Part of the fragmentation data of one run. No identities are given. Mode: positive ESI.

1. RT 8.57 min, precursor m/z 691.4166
>60% at m/z 691.4176.
25-60% at m/z 184.0709.
5-25% at m/z 111.0407 136.0728 156.1127 266.2691 280.1329 349.2701 474.3614 527.3569.

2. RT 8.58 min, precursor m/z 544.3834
>60% at m/z 225.0743.
25-60% at m/z 161.0563 207.0648.
5-25% at m/z 151.0738 179.0671 185.0804 197.0779 226.0780 331.2405 370.2582.

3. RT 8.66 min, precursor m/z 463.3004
>60% at m/z 463.3033.
25-60% at m/z 351.1766.
5-25% at m/z 141.0585 147.1140 164.9210 184.0901 243.0768 405.2920 407.2893 409.3278.

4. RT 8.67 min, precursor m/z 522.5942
>60% at m/z 522.5942.
5-25% at m/z 140.0712 192.1377 262.1042 263.1447 339.2940.
<5% at m/z 264.1225 283.3322 520.4632 520.5291.

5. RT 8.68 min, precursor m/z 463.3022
>60% at m/z 463.3018.
25-60% at m/z 351.1763.
5-25% at m/z 109.0681 185.0761 188.9223 205.1181 239.0386 241.0669 352.1780 423.2989.

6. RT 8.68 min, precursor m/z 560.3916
>60% at m/z 560.3910.
25-60% at m/z 197.0795 254.1378 388.2458.
5-25% at m/z 163.1133 179.0718 190.1225 451.2308 500.3664 558.3750.

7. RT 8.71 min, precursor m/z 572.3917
>60% at m/z 266.1375 572.3873.
25-60% at m/z 253.0681 460.2668 512.3660.
5-25% at m/z 202.1189 248.1280 400.2418 461.2709 531.3497.

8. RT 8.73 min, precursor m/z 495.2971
>60% at m/z 495.2985.
5-25% at m/z 123.1131 179.0681 254.2492 272.2640 351.2747 420.2951 454.8289 479.5356 492.4052.

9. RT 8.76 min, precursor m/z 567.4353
>60% at m/z 248.1258 266.1366.
25-60% at m/z 202.1229.
5-25% at m/z 176.1096 181.0484 220.1315 248.1636 249.1310 253.0706 267.1394.

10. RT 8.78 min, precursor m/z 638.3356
>60% at m/z 279.1125 509.1800.
25-60% at m/z 262.1354 280.1566 320.1479 335.1780 510.1838 565.2466 566.2509 621.3030.

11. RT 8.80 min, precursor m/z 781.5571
>60% at m/z 391.2804 413.2650.
25-60% at m/z 184.0725 392.2840.
5-25% at m/z 95.0849 339.2892 413.3192 414.2698 415.2720 446.3376.

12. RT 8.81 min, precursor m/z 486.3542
>60% at m/z 374.2285 486.3546.
25-60% at m/z 226.2557 262.1073 375.2324 465.5207 483.5303.
5-25% at m/z 175.1139 361.1925 484.5465.

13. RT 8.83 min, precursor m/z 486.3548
>60% at m/z 374.2307 486.3526.
25-60% at m/z 375.2319 483.5267.
5-25% at m/z 167.0683 262.1031 361.1866 465.5119 466.5137 484.5367.

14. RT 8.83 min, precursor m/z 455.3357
>60% at m/z 153.0543.
5-25% at m/z 125.0602 154.0569 171.0649 226.2502 254.2803 258.2790.
<5% at m/z 79.8999 135.0449 408.2395.

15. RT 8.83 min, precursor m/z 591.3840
>60% at m/z 591.3856.
5-25% at m/z 139.0969 199.1161 202.0863 235.8856 253.0703 461.2505 479.2622 480.2693 535.3206.

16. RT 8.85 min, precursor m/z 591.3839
>60% at m/z 591.3834.
5-25% at m/z 124.0850 183.1528 245.2230 255.0754 304.1608 349.1226 477.3138 479.2628 573.5869.

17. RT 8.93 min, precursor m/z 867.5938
>60% at m/z 477.3151.
5-25% at m/z 184.0730 207.9949 456.2379 474.3894 478.3163 478.3600 479.3223 495.2949 496.2972.

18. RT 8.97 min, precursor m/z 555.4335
>60% at m/z 236.1273.
25-60% at m/z 254.1389.
5-25% at m/z 190.1196 208.1304 218.1188 234.1132 237.1303 252.1210 391.2836 392.2845.

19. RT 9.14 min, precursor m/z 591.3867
>60% at m/z 213.0736 591.3882.
25-60% at m/z 121.0664 195.0626 256.2583 269.1402 479.2563 480.2480.
5-25% at m/z 535.3285 545.3593.

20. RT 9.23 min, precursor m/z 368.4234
>60% at m/z 368.4223.
5-25% at m/z 97.0996 109.0993 124.0886 144.1351 189.1657 207.2046 213.1147 279.1127 325.3254.

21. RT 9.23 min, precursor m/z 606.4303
>60% at m/z 322.1636.
25-60% at m/z 225.0740 276.1623 304.1523 434.2919 493.2750.
5-25% at m/z 226.0724 323.1747 494.2794 545.3777.

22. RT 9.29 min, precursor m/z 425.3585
>60% at m/z 425.3582.
5-25% at m/z 97.1074 104.1104 109.1013 125.0950 137.1531 163.1544 263.2418 280.2926 307.1438.

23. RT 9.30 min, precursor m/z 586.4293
>60% at m/z 213.0741.
25-60% at m/z 181.0487 207.0627 211.0598 225.0766 226.0740 253.0692.
5-25% at m/z 193.0514 229.0668 287.1478.

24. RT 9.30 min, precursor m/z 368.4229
>60% at m/z 368.4233.
5-25% at m/z 95.0848 115.1158 126.0997 165.1638 184.0769 244.7846 264.2619 271.1632 323.2776.

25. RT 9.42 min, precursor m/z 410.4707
>60% at m/z 410.4697.
5-25% at m/z 89.9254 139.1529 186.2172 191.0784 244.2632 294.2869 351.2970 364.9019 395.4009.

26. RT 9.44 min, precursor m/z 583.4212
>60% at m/z 225.0758.
5-25% at m/z 151.0768 161.0561 179.0697 197.0789 207.0612 208.0706 226.0801 264.1235 281.1341.

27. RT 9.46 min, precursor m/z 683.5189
>60% at m/z 308.1491.
25-60% at m/z 251.0894 290.1379 309.1518.
5-25% at m/z 269.1019 288.1228 306.1334 310.1512 324.1426 346.2006.

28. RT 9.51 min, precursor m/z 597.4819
>60% at m/z 225.0740 264.1218.
25-60% at m/z 207.0650 262.1072 281.1359.
5-25% at m/z 179.0684 192.1430 265.1252 282.1318 337.2018.

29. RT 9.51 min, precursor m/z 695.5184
>60% at m/z 320.1464.
25-60% at m/z 321.1526.
5-25% at m/z 251.0901 256.1304 286.3168 292.1541 338.1564 394.2295 692.4481 693.4525.

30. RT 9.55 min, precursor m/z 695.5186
>60% at m/z 320.1469.
5-25% at m/z 274.1440 292.1533 302.1382 321.1497 322.1540 338.1545 376.2118 394.2169 506.3475.

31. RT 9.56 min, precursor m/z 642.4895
>60% at m/z 253.0690.
25-60% at m/z 181.0500.
5-25% at m/z 163.0743 181.0873 207.0643 209.0802 235.0572 254.0694 329.2410 354.2128.

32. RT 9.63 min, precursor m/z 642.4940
>60% at m/z 253.0688.
25-60% at m/z 181.0475.
5-25% at m/z 163.0744 181.0838 191.0681 207.0636 209.0786 235.0576 254.0713 296.1783.

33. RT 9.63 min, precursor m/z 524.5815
>60% at m/z 522.5953.
5-25% at m/z 270.3138 524.5771.
<5% at m/z 254.2826 268.2990 282.3064 283.2698 464.5060 506.5659 522.7117.

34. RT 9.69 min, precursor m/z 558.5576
>60% at m/z 558.5594.
5-25% at m/z 122.1053 219.1816 227.0315 331.7025 390.2645 422.4790 443.2216 513.4413 556.6062.

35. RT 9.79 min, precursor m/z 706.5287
>60% at m/z 184.0734.
25-60% at m/z 706.5185.
5-25% at m/z 168.1142 323.2962 339.2876 340.2932 478.7021 482.2924 594.4025 704.5143.

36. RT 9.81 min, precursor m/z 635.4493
>60% at m/z 633.4351 635.4506.
5-25% at m/z 130.1613 165.0902 318.3157 521.3097 522.3074 523.3246 633.3525 633.5467.

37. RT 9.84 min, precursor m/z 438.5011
>60% at m/z 438.5035.
5-25% at m/z 141.1227 157.1428 219.9385 227.1343 287.3117 335.1870 353.2228 364.3940 387.3130.

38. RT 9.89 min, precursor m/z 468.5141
>60% at m/z 468.5147.
25-60% at m/z 240.2728 450.5110 466.5357.
5-25% at m/z 109.1005 187.9981 189.0155 226.2478 254.2827 466.5016.

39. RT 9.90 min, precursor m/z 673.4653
>60% at m/z 673.4654.
5-25% at m/z 138.0953 140.0998 187.0802 211.9528 213.1555 251.1043 301.1434 509.4181 671.4901.

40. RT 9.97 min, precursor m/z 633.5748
>60% at m/z 633.5715.
25-60% at m/z 521.4283.
5-25% at m/z 97.0976 125.1295 152.1490 193.1601 207.0673 315.2149 393.4832 536.6885.

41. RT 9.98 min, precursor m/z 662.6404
>60% at m/z 662.6414.
25-60% at m/z 124.1133.
5-25% at m/z 125.0994 209.2528 215.1079 237.2281 274.8137 284.3567 420.4253 550.4858.

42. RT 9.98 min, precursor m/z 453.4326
>60% at m/z 187.0776.
5-25% at m/z 70.0325 121.0165 123.1427 143.1781 188.0816 205.0883 247.2931 307.0204 451.3416.

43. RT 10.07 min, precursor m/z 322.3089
>60% at m/z 322.3084.
5-25% at m/z 97.0534 99.0582 119.0842 147.1141 149.0177 152.1079 164.0340 236.2091 252.1349.

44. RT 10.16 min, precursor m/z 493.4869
>60% at m/z 381.3397.
25-60% at m/z 269.1942 382.3459 493.4879.
5-25% at m/z 193.2017 247.1550 271.1771 364.8718 491.3440 491.5735.

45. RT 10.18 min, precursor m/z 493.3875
>60% at m/z 240.2726 254.2843 381.2623 493.3843.
25-60% at m/z 187.0317 256.2564 268.3029 269.1361 382.2662 491.3028.

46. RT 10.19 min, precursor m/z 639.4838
>60% at m/z 225.0743.
5-25% at m/z 179.0685 192.1378 197.0794 207.0652 211.0592 226.0776 264.1270 268.2981 482.5346.

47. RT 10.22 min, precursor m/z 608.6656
>60% at m/z 282.3115.
25-60% at m/z 283.3181 284.2909 520.5754.
5-25% at m/z 166.0990 286.3039 324.3614 605.4627 606.6904 608.6702.

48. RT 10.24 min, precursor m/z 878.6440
>60% at m/z 184.0728.
25-60% at m/z 482.5233 577.5038 811.5996.
5-25% at m/z 162.1070 243.1259 484.5271 496.5475 538.5862 810.5889.

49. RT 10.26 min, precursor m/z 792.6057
>60% at m/z 184.0721.
5-25% at m/z 154.0956 161.1165 177.1168 286.3091 294.9382 320.1483 351.1062 658.5063 789.5381.

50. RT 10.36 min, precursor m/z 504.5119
>60% at m/z 504.5128.
5-25% at m/z 71.8837 100.9885 124.0863 194.1241 225.0766 256.2612 453.3510 501.4772 501.5266.

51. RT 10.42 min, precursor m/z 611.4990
>60% at m/z 282.3102.
5-25% at m/z 166.0978 271.2886 283.3140 306.1804 492.5433 520.5729 550.6017 608.4160 609.4278.

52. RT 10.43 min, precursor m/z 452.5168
>60% at m/z 452.5188.
5-25% at m/z 103.0526 128.0854 208.0900 226.2496 227.2534 230.2477 240.2349 244.2661 254.2828.

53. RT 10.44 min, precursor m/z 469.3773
>60% at m/z 240.2657 241.2737 254.2814 255.2891 287.1712 321.1154 450.5011 466.5313 467.5341 469.3824.

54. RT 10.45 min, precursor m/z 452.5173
>60% at m/z 452.5179.
5-25% at m/z 95.0856 198.0208 209.0685 247.1726 252.2738 254.2868 271.1240 282.3144 449.3223.

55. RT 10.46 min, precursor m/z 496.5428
>60% at m/z 496.5428.
5-25% at m/z 228.2335 240.2635 254.2813 268.2943 272.2912 282.3114 478.5342 479.5405 494.5280.

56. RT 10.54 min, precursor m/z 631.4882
>60% at m/z 631.4886.
25-60% at m/z 319.2212 576.4920.
5-25% at m/z 97.0740 124.0825 216.9179 347.3069 455.3969 629.4583 629.5284.

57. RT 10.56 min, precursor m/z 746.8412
>60% at m/z 746.8436.
25-60% at m/z 184.0729 744.8231.
5-25% at m/z 135.0012 264.2667 279.1685 482.5365 564.5308 565.5245 743.8192.

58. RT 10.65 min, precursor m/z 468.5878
>60% at m/z 254.3217.
25-60% at m/z 149.1608 158.9876 163.1783 198.2515 244.3037 254.2872 255.1075 258.3226 363.2014.

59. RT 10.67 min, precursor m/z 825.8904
>60% at m/z 184.1335.
5-25% at m/z 133.1261 153.1579 336.2446 463.3165 477.4677 483.7064 542.7353 727.8467 824.0186.

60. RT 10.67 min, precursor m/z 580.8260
>60% at m/z 492.7104 493.7138 578.8591.
25-60% at m/z 162.1054 205.1717 331.1783 510.7339 520.7516 522.7400 578.8185.

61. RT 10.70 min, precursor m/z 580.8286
>60% at m/z 492.7115 580.8369.
25-60% at m/z 183.9877 415.4779 492.8137 510.7234 510.7626 520.7537 524.7431 538.7775.

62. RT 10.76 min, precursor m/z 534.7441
>60% at m/z 534.7495.
25-60% at m/z 273.2353 300.1547 307.3339 441.4969 492.7323 520.7636 532.7319.
5-25% at m/z 238.1987 476.6756.

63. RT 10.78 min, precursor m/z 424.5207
>60% at m/z 424.5228.
5-25% at m/z 98.1199 160.1016 193.0512 200.2330 242.2903 256.3073 257.3152 298.3624 312.3724.

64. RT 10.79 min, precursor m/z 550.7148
>60% at m/z 550.7191.
25-60% at m/z 228.2740.
5-25% at m/z 48.0597 99.9214 190.1718 256.3026 270.3221 284.3412 508.6157 548.6656.

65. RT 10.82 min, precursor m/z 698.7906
>60% at m/z 253.1541.
25-60% at m/z 181.1100 309.2369 560.6869.
5-25% at m/z 163.1319 209.1492 235.1385 254.1622 271.1752 327.2513.

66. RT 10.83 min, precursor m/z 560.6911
>60% at m/z 560.6910.
<5% at m/z 210.1817 218.2150 398.2490 435.3001 483.9716 510.5202 542.6633 553.3194 557.6678.

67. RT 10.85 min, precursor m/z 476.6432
>60% at m/z 124.1300 125.1332 135.0450 160.0908 226.1776 283.2182 284.2563 420.3814 439.4496.
25-60% at m/z 131.0800.

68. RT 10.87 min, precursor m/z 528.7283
>60% at m/z 528.7310.
25-60% at m/z 525.7589.
5-25% at m/z 161.1844 177.1789 221.2298 231.2166 429.5208 455.4848 507.7391 526.7589.

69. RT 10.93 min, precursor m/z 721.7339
>60% at m/z 551.5023 607.5834 608.5888 663.6614 685.6536.
25-60% at m/z 552.5115 664.6682 719.0455.
5-25% at m/z 283.3524 560.6829.

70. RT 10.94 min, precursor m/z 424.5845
>60% at m/z 105.8465 109.1360 120.1201 124.1272 135.0443 138.1438 164.0531 193.1521 317.3313 402.0025.

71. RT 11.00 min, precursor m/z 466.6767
>60% at m/z 466.6783.
<5% at m/z 135.0038 187.1486 299.2418 357.2550 389.0894 420.4702 434.0431 440.7037 463.3151.

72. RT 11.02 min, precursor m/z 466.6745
>60% at m/z 466.6762.
5-25% at m/z 209.9841 241.2824 329.1938 349.3763 365.6976 367.2694 392.7473 464.7222.
<5% at m/z 229.0460.

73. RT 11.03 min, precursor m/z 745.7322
>60% at m/z 685.6419 686.6428.
5-25% at m/z 131.1095 184.1281 208.9540 607.5778 608.5652 664.6741 685.7558 685.8170.

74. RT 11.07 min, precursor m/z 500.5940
>60% at m/z 500.5934.
5-25% at m/z 95.9018 135.1376 152.1436 161.1190 245.2672 327.0520 371.2974 373.2805 393.3224.

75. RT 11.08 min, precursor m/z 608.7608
>60% at m/z 169.2197 284.3368 520.6588.
25-60% at m/z 133.1059 165.1330 254.3181 270.3171 338.3904 355.1293 522.6801.

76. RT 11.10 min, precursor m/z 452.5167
>60% at m/z 452.5168.
5-25% at m/z 147.0202 186.2239 187.0320 214.2515 242.2802 254.2796 258.2732 315.1881 441.1897.

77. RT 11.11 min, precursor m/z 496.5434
>60% at m/z 494.5643 496.5443.
5-25% at m/z 245.2679 254.2806 258.2801 268.3019 272.2963 282.3107 286.3080 478.5332.

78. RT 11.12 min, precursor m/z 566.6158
>60% at m/z 282.3159 284.2913.
25-60% at m/z 128.1459 254.2809 256.2608 268.2979 285.2981 510.5537 564.6067.
5-25% at m/z 520.5771.

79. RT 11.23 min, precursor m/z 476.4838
>60% at m/z 476.4864.
5-25% at m/z 118.0829 124.0865 148.0450 148.9824 165.1651 197.0947 200.2017 272.1548 339.2410.

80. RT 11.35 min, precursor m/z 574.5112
>60% at m/z 574.5137.
5-25% at m/z 124.0846 134.9981 156.1439 165.0911 175.0546 246.1812 473.4752 555.0033 572.5241.

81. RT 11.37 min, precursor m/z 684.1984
>60% at m/z 299.0578 355.0646 359.0252 429.0833.
25-60% at m/z 167.0501 239.0926 356.0687 360.0213 430.0815 431.0851.

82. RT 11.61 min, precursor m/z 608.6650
>60% at m/z 282.3126.
25-60% at m/z 254.2781.
5-25% at m/z 268.2987 282.2774 283.3177 284.2938 482.5403 520.5807 521.5737 606.6868.

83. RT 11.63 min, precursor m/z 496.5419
>60% at m/z 496.5412.
5-25% at m/z 240.2677 244.2586 254.2870 268.3028 270.3106 272.2880 282.3152 478.5302 494.5287.

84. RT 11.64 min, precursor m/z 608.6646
>60% at m/z 282.3134.
25-60% at m/z 283.3160 284.2921.
5-25% at m/z 111.0886 254.2872 355.0663 482.5307 506.5667 520.5849 608.6675.

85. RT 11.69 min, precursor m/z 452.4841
>60% at m/z 452.4825.
25-60% at m/z 200.1987.
5-25% at m/z 96.0883 101.0630 125.1115 214.9043 228.2305 233.0472 268.1230 316.1855.

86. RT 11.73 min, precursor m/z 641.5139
>60% at m/z 641.5110.
5-25% at m/z 163.1528 179.1837 230.0555 263.2368 284.3120 339.2848 343.1874 385.2754 423.3065.

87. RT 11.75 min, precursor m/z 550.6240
>60% at m/z 550.6270.
25-60% at m/z 254.2858 270.3185 282.3153.
5-25% at m/z 226.2576 256.2624 270.2809 282.2822 534.5668 548.5784.

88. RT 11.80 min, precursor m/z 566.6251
>60% at m/z 282.3181 284.2974.
25-60% at m/z 226.2507 254.2887 464.5219 520.5958.
5-25% at m/z 255.2903 280.2929 492.5530 511.5706.

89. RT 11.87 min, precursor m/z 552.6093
>60% at m/z 550.6310.
25-60% at m/z 254.2823 282.3138.
5-25% at m/z 256.2660 268.2991 282.2794 284.2968 310.3103 464.5209 552.6154.

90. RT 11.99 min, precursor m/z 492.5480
>60% at m/z 492.5475.
25-60% at m/z 162.9946 478.5329 490.5006.
5-25% at m/z 184.2092 203.0652 251.1639 272.2879 454.5117 457.3215.

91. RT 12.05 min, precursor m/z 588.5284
>60% at m/z 588.5281.
5-25% at m/z 125.0800 148.9806 200.9452 261.1806 287.0844 306.3487 308.2912 476.1142 571.8677.

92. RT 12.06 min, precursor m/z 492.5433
>60% at m/z 492.5415.
25-60% at m/z 93.0717 96.1339 111.0737 169.1955 187.0301 245.0603 256.0660 258.2764 270.3116.

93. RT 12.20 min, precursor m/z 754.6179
>60% at m/z 253.0694.
5-25% at m/z 133.0915 181.0513 191.0652 209.0768 254.0727 263.2906 271.0796 383.2046 495.3795.

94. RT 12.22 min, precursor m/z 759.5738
>60% at m/z 759.5739.
5-25% at m/z 184.0738 221.1489 253.0752 254.0710 322.2104 323.0995 494.5803 535.3212 647.4471.

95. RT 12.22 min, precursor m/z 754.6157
>60% at m/z 253.0700.
25-60% at m/z 271.0803.
5-25% at m/z 133.0892 181.0484 209.0803 254.0717 327.0382 426.3285 510.5629 751.6307.

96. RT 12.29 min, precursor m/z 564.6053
>60% at m/z 284.2951.
25-60% at m/z 256.2599 264.2692 282.3145 286.3054 363.2910 562.5901.
5-25% at m/z 149.0204 562.6478 564.6031.

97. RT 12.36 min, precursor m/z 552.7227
>60% at m/z 550.7072 550.7477.
25-60% at m/z 552.7266.
5-25% at m/z 284.3575 363.3528 490.5804 492.6588 493.6530 494.6845 549.8179.

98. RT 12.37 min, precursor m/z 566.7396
>60% at m/z 264.3241 284.3543.
25-60% at m/z 520.6915.
5-25% at m/z 242.2894 256.3190 282.3427 506.6674 564.7695 564.8572 566.7466.

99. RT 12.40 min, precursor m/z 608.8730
>60% at m/z 520.7555 608.8766.
25-60% at m/z 339.4008 427.3306 454.6572 521.7585 522.7670 539.7686 590.8192.
5-25% at m/z 232.1087.

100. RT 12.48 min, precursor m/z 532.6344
>60% at m/z 532.6315.
25-60% at m/z 256.2991 284.3401 529.6414.
5-25% at m/z 143.0589 164.0544 209.1529 260.1734 303.2231 530.7573.

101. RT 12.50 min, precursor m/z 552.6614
>60% at m/z 254.3099 282.3421 550.6780.
25-60% at m/z 226.2722 464.5667 552.6602.
5-25% at m/z 269.3222 270.3076 283.3437 496.5976.

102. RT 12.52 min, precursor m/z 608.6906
>60% at m/z 282.3237.
5-25% at m/z 268.3106 283.3279 284.3046 296.3369 520.5957 521.6032 590.6416 606.5767 608.6835.

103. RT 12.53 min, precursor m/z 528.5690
>60% at m/z 254.2908 528.5690.
25-60% at m/z 282.3234 525.5977.
5-25% at m/z 177.1464 191.0419 240.2773 251.1323 270.3068 349.2755.

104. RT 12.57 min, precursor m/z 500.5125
>60% at m/z 500.5136.
25-60% at m/z 497.5506 498.5515.
5-25% at m/z 90.9752 139.0983 153.0425 175.1154 177.1096 246.1036 268.3052.

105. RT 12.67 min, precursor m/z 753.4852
>60% at m/z 617.5129.
25-60% at m/z 618.5168.
5-25% at m/z 127.1464 146.9814 158.0683 227.1118 239.0893 495.5655 709.5001 713.5776.

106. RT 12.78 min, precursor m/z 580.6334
>60% at m/z 254.2823 282.3137.
25-60% at m/z 255.2872 283.3156 492.5453 537.5734.
5-25% at m/z 264.2662 268.2990 284.2920 536.5751.

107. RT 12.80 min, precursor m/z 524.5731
>60% at m/z 522.5938 524.5752.
25-60% at m/z 254.2826 282.3145.
5-25% at m/z 226.2497 283.3154 284.2913 436.4858 492.5511 507.5563.

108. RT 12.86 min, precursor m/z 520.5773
>60% at m/z 256.2605 520.5768.
25-60% at m/z 126.1395 162.0614 242.2464 254.2795 264.2707 268.2975 282.3135 284.2903.

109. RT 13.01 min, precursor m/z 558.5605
>60% at m/z 558.5606.
5-25% at m/z 101.0591 162.0934 206.1342 299.1066 339.0722 470.4028 476.7920 515.6172 556.5814.

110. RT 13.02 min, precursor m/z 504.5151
>60% at m/z 504.5144.
5-25% at m/z 153.0911 166.0961 226.8620 232.1074 309.1278 348.1102 445.2852 490.5492 501.5210.

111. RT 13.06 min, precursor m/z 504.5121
>60% at m/z 504.5103.
5-25% at m/z 120.9702 124.0905 177.1615 196.8574 201.1323 233.0033 265.2162 322.3243 394.1456.

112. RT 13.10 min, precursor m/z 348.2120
>60% at m/z 230.1373.
25-60% at m/z 148.0856.
5-25% at m/z 124.0343 149.0920 167.1057 206.1346 231.1402 248.1103 248.1428 313.0831.

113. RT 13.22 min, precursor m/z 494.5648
>60% at m/z 494.5652.
5-25% at m/z 133.0892 157.8014 186.9083 187.1536 222.1432 270.3112 328.2039 372.9280 404.8412.

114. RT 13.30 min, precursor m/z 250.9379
>60% at m/z 158.9273.
25-60% at m/z 140.9168 176.9375.
5-25% at m/z 120.9243 130.9321 133.0194 191.9344 192.8857 194.9488 202.9068.

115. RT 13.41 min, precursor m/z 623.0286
>60% at m/z 355.2466 429.8321 453.8847 465.8026 539.9994 558.0125 608.6219.
25-60% at m/z 467.9932 518.8692 522.7341.

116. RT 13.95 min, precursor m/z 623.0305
>60% at m/z 540.0049 623.0287.
25-60% at m/z 455.9760 464.9016 477.9829 478.0570 519.8562 540.0427.
5-25% at m/z 346.2671 493.0364.

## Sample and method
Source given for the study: Pseudomonas aeruginosa group
Mass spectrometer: maXis
Run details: setting: pH 5; material: sputum culture in artificial CF medium; health: cystic fibrosis
Title: WinCF pH Experiments
Accession: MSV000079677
